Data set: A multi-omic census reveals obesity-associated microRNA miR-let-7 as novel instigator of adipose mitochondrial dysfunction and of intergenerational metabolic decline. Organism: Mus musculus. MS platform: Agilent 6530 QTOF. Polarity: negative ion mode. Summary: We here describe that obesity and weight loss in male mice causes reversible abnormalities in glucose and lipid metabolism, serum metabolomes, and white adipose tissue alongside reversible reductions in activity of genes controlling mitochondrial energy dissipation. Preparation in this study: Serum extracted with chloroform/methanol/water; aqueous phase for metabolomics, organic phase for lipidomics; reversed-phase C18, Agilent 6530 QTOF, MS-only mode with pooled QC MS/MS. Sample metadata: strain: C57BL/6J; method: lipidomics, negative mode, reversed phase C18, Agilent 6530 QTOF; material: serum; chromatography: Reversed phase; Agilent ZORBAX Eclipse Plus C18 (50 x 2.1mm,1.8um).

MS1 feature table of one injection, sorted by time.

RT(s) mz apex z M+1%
222 389.292 2.0e3 - -
222 317.288 1.5e3 - -
222 395.280 1.8e3 - -
222 379.255 1.4e3 - -
222 171.099 1.2e3 - -
222 253.035 1.2e3 - -
222 775.284 1.2e3 1 44
222 423.222 1.0e3 - -
223 693.280 2.5e3 1 42
223 351.253 2.3e3 - -
223 677.435 2.1e3 1 55
223 277.187 1.9e3 - -
223 835.531 1.6e3 1 64
223 917.533 1.3e3 1 47
223 203.032 1.1e3 - -
223 381.242 2.7e3 1 28
223 753.525 2.6e3 1 56
223 305.219 2.2e3 - -
223 769.267 1.8e3 1 40
223 463.247 1.5e3 - -
223 851.267 1.3e3 1 40
223 325.187 1.1e3 - -
223 515.263 1.1e3 - -
224 687.264 2.8e3 1 37
224 311.172 1.5e3 - -
224 300.013 1.3e3 - -
224 831.504 1.2e3 - -
224 613.464 1.2e3 - -
224 319.233 1.1e3 - -
224 368.247 2.6e3 - -
224 612.467 2.2e3 1 62
224 358.999 1.5e3 - -
224 1204.264 1.5e3 - -
224 352.212 1.1e3 - -
225 533.311 2.1e3 - -
225 221.010 1.1e3 - -
225 217.127 1.6e3 - -
225 266.155 1.1e3 - -
226 321.002 1.3e3 - -
226 583.400 1.5e3 1 45
227 227.131 2.0e3 1 26
227 233.030 1.3e3 - -
227 645.510 2.7e3 1 58
227 146.973 1.4e3 - -
227 475.217 1.1e3 - -
228 792.582 1.3e3 1 67
228 727.508 1.1e3 - -
229 778.515 1.7e3 - -
229 160.978 1.2e3 - -
231 855.503 1.6e3 - -
231 673.452 1.1e3 1 41
231 389.299 2.3e3 - -
231 130.947 1.7e3 - -
231 401.142 1.1e3 - -
231 171.100 1.1e3 - -
232 637.295 1.5e3 - -
232 221.007 1.1e3 - -
232 555.291 2.6e3 1 30
233 807.504 2.4e3 1 57
234 155.009 1.6e3 - -
234 685.392 1.4e3 - -
235 606.367 1.9e3 1 37
235 714.502 1.8e3 - -
235 657.363 1.4e3 1 41
235 464.018 1.1e3 - -
235 455.015 1.1e3 - -
236 353.203 2.3e3 1 27
236 283.037 1.3e3 - -
236 817.506 1.2e3 1 50
236 359.003 1.1e3 - -
236 956.975 2.1e3 - -
236 374.996 1.6e3 - -
236 233.033 1.5e3 - -
236 195.089 1.4e3 - -
236 762.511 1.3e3 1 68
236 715.038 1.2e3 - -
236 382.015 1.1e3 - -
236 865.502 1.0e3 1 64
237 738.509 1.7e3 1 47
237 874.590 2.0e3 1 60
237 383.321 1.1e3 - -
237 401.136 1.4e3 - -
238 101.005 2.1e3 - -
238 423.148 1.7e3 - -
238 155.005 1.3e3 - -
238 233.029 1.6e3 - -
238 417.038 1.2e3 - -
238 203.035 1.1e3 - -
238 490.282 1.1e3 - -
239 983.011 1.3e3 - -
240 733.553 2.2e3 1 53
240 901.546 1.4e3 1 63
240 321.005 1.2e3 - -
241 733.549 2.5e3 - -
241 181.074 1.6e3 - -
241 703.006 1.4e3 - -
241 195.088 1.3e3 - -
242 626.484 2.1e3 1 56
242 655.424 1.9e3 1 56
242 761.555 1.9e3 - -
243 666.473 1.8e3 - -
243 740.523 1.4e3 1 49
243 379.283 1.1e3 - -
243 171.097 1.1e3 - -
243 709.021 1.9e3 1 24
243 719.488 1.7e3 1 54
243 203.034 1.0e3 - -
244 997.523 1.5e3 1 61
244 1081.699 1.3e3 1 69
245 417.313 1.1e3 - -
245 101.008 1.8e3 - -
245 764.528 1.7e3 1 60
245 378.102 1.1e3 - -
245 666.990 1.1e3 - -
245 788.523 1.1e3 1 71
246 277.187 2.2e3 - -
246 197.053 1.9e3 - -
246 283.038 1.5e3 - -
246 146.974 1.3e3 - -
246 209.010 1.2e3 - -
246 448.178 1.1e3 - -
246 475.213 1.4e3 - -
246 219.009 1.4e3 - -
247 423.330 2.8e3 1 39
247 397.334 2.0e3 1 33
247 221.011 1.1e3 - -
247 1225.741 2.1e3 1 58
247 305.219 2.0e3 1 29
247 918.611 1.7e3 1 54
247 1037.493 1.7e3 1 62
247 311.173 1.5e3 - -
247 963.522 1.4e3 1 57
248 1103.526 2.1e3 1 59
248 423.149 1.7e3 - -
248 1119.492 1.6e3 1 59
248 1015.506 1.5e3 1 67
248 1185.527 1.3e3 1 62
249 113.074 2.8e3 - -
249 337.232 1.8e3 - -
249 233.033 1.5e3 - -
249 718.546 1.2e3 - -
250 684.488 1.8e3 - -
250 983.004 1.1e3 - -
250 819.522 1.5e3 1 46
251 841.567 2.3e3 1 66
252 1023.538 1.1e3 - -
252 323.298 1.5e3 - -
252 862.549 1.4e3 - -
253 923.588 2.7e3 1 59
253 1001.612 2.0e3 1 76
253 197.054 2.0e3 - -
253 269.249 1.5e3 - -
253 467.309 1.2e3 - -
253 352.217 1.1e3 - -
254 941.537 2.9e3 1 52
254 461.364 1.2e3 - -
255 889.628 2.4e3 - -
255 269.093 1.5e3 - -
255 283.034 1.3e3 - -
255 1047.548 2.2e3 1 48
255 225.007 1.9e3 - -
255 827.508 1.3e3 1 58
255 1129.540 1.3e3 1 68
255 411.351 1.2e3 - -
255 795.519 1.1e3 - -
256 179.060 1.6e3 - -
256 375.182 1.2e3 - -
256 1145.508 1.1e3 - -
256 441.258 1.7e3 1 28
256 613.482 1.5e3 - -
256 431.176 1.1e3 - -
256 890.632 1.1e3 - -
257 319.235 1.1e3 - -
257 221.005 1.3e3 - -
258 1063.685 1.5e3 - -
258 495.366 1.4e3 1 43
258 359.001 1.4e3 - -
258 309.280 1.3e3 - -
258 146.973 1.3e3 - -
258 983.000 1.2e3 - -
258 482.154 1.2e3 - -
258 778.578 1.1e3 - -
259 793.501 1.2e3 - -
259 769.505 1.9e3 - -
259 146.977 1.4e3 - -
259 138.023 1.4e3 - -
259 1064.691 1.1e3 1 51
260 628.498 2.8e3 1 46
260 777.576 2.4e3 - -
260 847.538 2.3e3 1 52
260 101.006 2.0e3 - -
260 335.037 1.4e3 - -
260 195.088 1.2e3 - -
261 423.149 1.8e3 - -
262 633.036 1.9e3 - -
262 482.158 1.1e3 - -
262 431.167 1.1e3 - -
262 917.542 1.9e3 1 54
262 283.039 1.4e3 - -
263 217.126 1.8e3 - -
